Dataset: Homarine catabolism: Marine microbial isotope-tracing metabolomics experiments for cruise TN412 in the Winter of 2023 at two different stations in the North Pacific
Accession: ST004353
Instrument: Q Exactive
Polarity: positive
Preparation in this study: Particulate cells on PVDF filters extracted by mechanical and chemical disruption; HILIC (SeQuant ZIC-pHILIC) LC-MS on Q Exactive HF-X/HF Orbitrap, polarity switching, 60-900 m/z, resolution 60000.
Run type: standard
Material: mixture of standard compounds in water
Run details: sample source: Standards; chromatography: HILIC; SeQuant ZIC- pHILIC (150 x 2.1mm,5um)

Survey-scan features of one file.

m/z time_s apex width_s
229.950 1385 3.1e4 67
98.978 1386 4.9e4 18
116.953 1387 4.0e4 16
75.056 1388 2.6e5 10
496.918 1388 4.1e4 21
232.984 1389 5.4e4 169
119.082 1389 4.4e4 3
126.103 1389 3.7e4 31
329.965 1389 3.0e4 38
227.018 1391 1.0e5 93
414.981 1391 5.0e4 73
305.962 1391 3.0e4 19
269.011 1392 1.5e5 137
83.038 1392 9.0e4 12
314.002 1392 7.1e4 83
503.913 1392 3.1e4 41
88.024 1393 3.7e4 8
190.957 1394 2.5e5 90
314.998 1394 7.9e4 45
191.957 1394 6.4e4 79
142.002 1395 9.6e4 87
156.983 1395 9.1e4 97
396.970 1395 5.0e4 21
184.029 1395 4.3e4 40
134.999 1396 1.7e5 30
216.006 1396 1.3e5 89
182.024 1396 1.1e5 89
98.978 1396 5.0e4 11
197.995 1396 3.6e4 9
240.022 1397 1.0e5 189
284.988 1397 7.4e4 103
334.090 1397 3.9e4 26
172.946 1397 3.7e4 90
99.988 1397 3.0e4 42
345.942 1397 3.0e4 70
199.042 1398 1.9e5 653
226.022 1398 9.7e4 86
141.005 1398 9.6e4 89
192.954 1398 6.9e4 81
200.042 1398 5.2e4 57
177.026 1398 3.2e4 32
224.037 1398 3.2e4 57
416.979 1398 3.2e4 39
178.023 1398 3.1e4 84
166.071 1398 3.0e4 125
94.546 1399 1.6e5 46
87.092 1399 1.0e5 7
157.980 1399 1.0e5 140
201.021 1399 3.9e4 67
161.041 1399 3.1e4 67
139.076 1399 2.9e4 23
151.112 1399 2.8e4 58
88.024 1400 3.5e4 9
80.035 1401 2.9e4 8
271.008 1402 4.9e4 37
206.934 1403 5.6e4 90
73.040 1403 2.9e4 45
88.024 1405 4.3e4 11
144.052 1406 3.1e4 17
151.098 1407 3.6e4 16
119.082 1408 1.2e5 8
87.092 1408 9.3e4 6
126.103 1408 7.2e4 12
105.045 1408 5.3e4 20
128.118 1408 5.0e4 4
86.084 1408 4.8e4 6
142.098 1408 3.5e4 10
127.017 1408 3.1e4 41
115.087 1408 2.7e4 18
193.991 1409 2.8e4 15
203.007 1409 2.7e4 65
84.056 1410 2.0e5 23
218.003 1410 5.7e4 77
98.978 1410 4.3e4 9
125.020 1411 1.5e5 102
83.038 1411 1.3e5 20
143.055 1411 3.8e4 95
257.962 1411 3.3e4 44
502.915 1411 2.8e4 52
167.047 1412 8.6e4 53
270.012 1412 5.5e4 28
140.082 1412 1.2e5 31
184.057 1412 4.1e4 50
124.051 1412 3.4e4 17
154.098 1412 3.0e4 12
162.076 1413 3.7e4 9
62.983 1413 2.7e4 6
473.902 1414 2.7e4 44
100.087 1415 1.0e5 7
141.114 1415 5.9e4 11
114.055 1415 3.3e4 15
203.994 1415 3.1e4 26
100.076 1416 1.5e5 44
73.533 1416 6.3e4 51
352.981 1416 3.1e4 77
96.958 1417 7.9e4 34
143.040 1419 8.5e4 161
88.024 1419 6.7e4 16
83.038 1420 1.1e5 10
181.122 1420 2.9e4 24
98.978 1422 4.1e4 14
239.965 1422 3.0e4 23
126.021 1423 2.8e4 60
169.086 1424 2.7e4 21
94.546 1424 1.0e5 19
83.039 1424 5.8e4 5
92.036 1424 3.0e4 12
103.087 1425 2.4e5 6
83.038 1425 1.1e5 6
188.923 1425 8.7e4 93
217.006 1426 5.5e4 74
116.989 1428 1.8e5 65
127.076 1429 3.3e4 45
192.990 1430 4.8e4 53
92.542 1430 4.4e4 5
193.990 1430 2.8e4 16
94.546 1431 9.3e4 20
199.972 1431 2.7e4 28
119.082 1433 1.5e5 5
120.024 1433 8.7e4 67
115.956 1434 4.6e4 84
84.019 1434 3.0e4 24
90.526 1435 2.0e5 54
98.978 1435 4.4e4 24
116.017 1435 3.2e4 22
98.991 1435 2.9e4 6
100.087 1435 8.5e4 6
208.967 1435 6.9e4 82
98.991 1436 3.0e4 4
110.061 1436 2.9e4 22
136.000 1437 7.2e4 99
153.010 1437 3.7e4 45
175.990 1437 3.2e4 99
153.077 1437 3.0e4 20
285.975 1437 2.8e4 56
88.024 1438 8.3e4 7
136.997 1438 7.9e4 41
105.045 1439 6.5e4 28
247.983 1439 3.1e4 54
139.098 1439 2.9e4 10
76.040 1440 9.2e4 10
87.092 1440 8.7e4 17
130.098 1440 3.4e4 19
99.532 1441 1.4e5 86
88.024 1441 6.9e4 7
92.043 1441 3.6e4 6
126.092 1441 3.2e4 57
96.081 1441 3.1e4 17
301.952 1441 2.7e4 22
79.019 1442 9.5e4 28
102.128 1442 2.8e4 27
90.526 1443 1.7e5 5
289.985 1443 4.3e4 76
84.056 1444 2.1e5 43
127.076 1444 4.2e4 16
157.122 1444 4.1e4 16
98.991 1444 3.6e4 9
151.112 1444 3.3e4 31
127.050 1444 2.7e4 10
217.983 1445 3.1e4 61
92.542 1445 3.0e4 21
125.986 1445 2.9e4 53
117.989 1446 4.8e4 54
128.118 1446 3.4e4 11
305.962 1446 3.3e4 39
216.969 1446 2.9e4 32
83.038 1447 1.4e5 5
261.972 1447 3.4e4 35
62.025 1449 3.8e4 25
214.936 1449 3.2e4 28
148.944 1449 3.0e4 40
140.004 1450 2.3e5 5
98.991 1451 5.1e4 7
96.081 1451 2.7e4 6
214.905 1452 2.8e4 40
101.071 1453 2.4e5 11
304.248 1453 4.6e4 86
116.989 1454 1.5e5 39
83.038 1454 1.4e5 9
128.082 1454 6.2e4 7
140.082 1455 1.6e5 19
94.546 1455 9.7e4 19
96.053 1455 8.4e4 42
128.119 1455 5.2e4 5
128.954 1456 2.1e5 6
98.978 1456 3.8e4 6
230.949 1456 3.4e4 30
140.004 1457 2.4e5 12
83.536 1457 1.8e5 82
213.279 1457 3.3e4 56
83.038 1458 1.4e5 32
149.060 1458 3.2e4 9
213.078 1458 3.1e4 45
86.061 1459 1.6e5 111
137.984 1459 9.2e4 28
141.114 1459 4.4e4 11
228.233 1459 3.5e4 5
76.076 1459 2.8e4 14
140.082 1460 1.8e5 8
261.946 1460 3.2e4 13
